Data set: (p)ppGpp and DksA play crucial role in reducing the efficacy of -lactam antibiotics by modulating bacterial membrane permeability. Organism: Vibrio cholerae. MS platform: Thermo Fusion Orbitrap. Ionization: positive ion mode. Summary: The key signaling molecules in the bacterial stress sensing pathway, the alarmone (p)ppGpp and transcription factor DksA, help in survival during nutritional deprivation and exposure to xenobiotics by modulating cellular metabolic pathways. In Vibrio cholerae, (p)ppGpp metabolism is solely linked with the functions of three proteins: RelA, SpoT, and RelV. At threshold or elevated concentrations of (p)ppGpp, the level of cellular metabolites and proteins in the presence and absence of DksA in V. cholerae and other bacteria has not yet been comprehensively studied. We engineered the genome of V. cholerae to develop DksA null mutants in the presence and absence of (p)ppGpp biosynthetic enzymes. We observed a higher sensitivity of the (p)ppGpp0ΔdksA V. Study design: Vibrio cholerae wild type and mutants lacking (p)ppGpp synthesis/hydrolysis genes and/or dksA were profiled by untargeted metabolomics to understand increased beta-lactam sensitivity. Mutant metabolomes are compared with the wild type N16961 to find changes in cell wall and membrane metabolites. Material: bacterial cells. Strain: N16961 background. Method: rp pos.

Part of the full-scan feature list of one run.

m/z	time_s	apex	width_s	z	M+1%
652.4115	479	2.0e4	7	-	-
293.0995	479	1.6e4	9	-	-
443.2864	479	9.5e3	7	-	-
88.0839	479	9.2e3	130	-	-
141.0910	481	3.5e4	23	-	-
253.1074	481	8.8e3	7	-	-
313.2141	481	6.7e3	30	-	-
275.0891	481	6.0e3	12	-	-
325.2221	483	2.7e4	9	-	-
100.1122	483	1.0e4	90	-	-
167.0695	485	5.5e3	23	-	-
135.0805	486	4.0e4	9	-	-
694.4135	486	2.6e4	5	-	-
292.2847	486	2.1e4	330	-	-
181.0495	486	7.5e3	34	-	-
199.0965	486	5.8e3	21	-	-
206.8205	486	5.4e3	16	-	-
250.1035	486	5.4e3	34	-	-
167.1043	488	4.3e4	7	-	-
183.1016	488	1.8e4	121	-	-
181.0835	488	1.2e4	46	-	-
209.1536	488	1.1e4	480	-	-
118.0686	488	9.7e3	161	-	-
129.0546	488	7.1e3	55	-	-
119.0856	488	6.1e3	14	-	-
103.0062	488	4.4e3	11	-	-
441.3073	490	3.1e4	7	-	-
171.1015	490	1.3e4	20	-	-
176.9845	490	6.1e3	41	-	-
137.0295	490	6.0e3	71	-	-
111.0441	490	5.8e3	14	-	-
163.0749	490	4.5e3	11	-	-
251.1853	492	3.7e4	347	1	15
205.0835	492	1.8e4	11	-	-
241.2042	492	1.8e4	14	-	-
164.1046	492	1.6e4	21	-	-
244.2271	492	1.5e4	18	-	-
158.9630	492	6.1e3	14	-	-
273.1672	493	2.4e4	16	-	-
265.1045	493	8.6e3	30	-	-
219.0275	493	7.0e3	21	-	-
158.0812	493	5.0e3	16	-	-
181.0019	493	4.7e3	11	-	-
89.0598	495	4.5e4	12	-	-
180.1594	495	3.2e4	7	-	-
247.0853	495	3.0e4	7	-	-
459.2814	495	2.6e4	7	-	-
229.0505	495	2.4e4	11	-	-
205.0471	495	1.8e4	9	-	-
273.0734	495	1.7e4	7	-	-
183.0652	495	1.5e4	7	-	-
207.0685	495	1.2e4	9	-	-
205.0119	495	1.1e4	131	-	-
146.0812	495	6.3e3	21	-	-
167.1066	497	2.9e4	16	-	-
191.1043	497	2.6e4	12	-	-
93.0700	497	6.5e3	9	-	-
189.0887	499	1.4e4	12	-	-
201.1122	499	9.9e3	64	-	-
475.2915	499	7.7e3	12	-	-
181.0859	499	7.2e3	34	-	-
255.1955	499	6.3e3	35	-	-
173.0808	499	5.7e3	11	-	-
189.1122	501	1.8e4	7	-	-
221.1167	501	1.0e4	48	-	-
191.1067	501	7.6e3	20	-	-
163.0741	501	6.0e3	9	-	-
841.4121	502	3.2e4	7	2	89
217.1435	502	3.0e4	7	-	-
203.1278	502	1.7e4	11	-	-
209.1173	502	1.6e4	58	-	-
221.0784	502	1.4e4	9	-	-
171.1014	502	1.4e4	11	-	-
219.0991	502	7.9e3	11	-	-
302.1445	502	6.6e3	122	-	-
265.2527	502	5.0e3	12	-	-
227.1255	504	3.6e4	9	-	-
136.0216	504	2.3e4	69	-	-
141.0910	504	1.7e4	12	-	-
271.1150	504	9.9e3	11	-	-
151.0753	504	9.2e3	30	-	-
225.1480	504	6.9e3	14	-	-
281.2476	504	6.9e3	37	-	-
307.1132	504	6.5e3	12	-	-
299.1263	504	6.2e3	41	-	-
277.0959	504	5.5e3	16	-	-
153.0068	504	5.5e3	46	-	-
195.0651	506	2.6e4	5	-	-
195.0991	506	2.4e4	39	-	-
185.0805	506	1.2e4	7	-	-
163.0605	506	1.1e4	48	-	-
181.0711	506	1.1e4	20	-	-
267.1229	506	8.6e3	20	-	-
237.1107	506	8.6e3	39	-	-
235.0940	506	7.9e3	21	-	-
128.1071	506	7.8e3	142	-	-
212.0529	506	6.0e3	16	-	-
180.0512	508	3.6e4	37	-	-
306.2639	508	2.4e4	16	-	-
202.0331	508	2.0e4	21	-	-
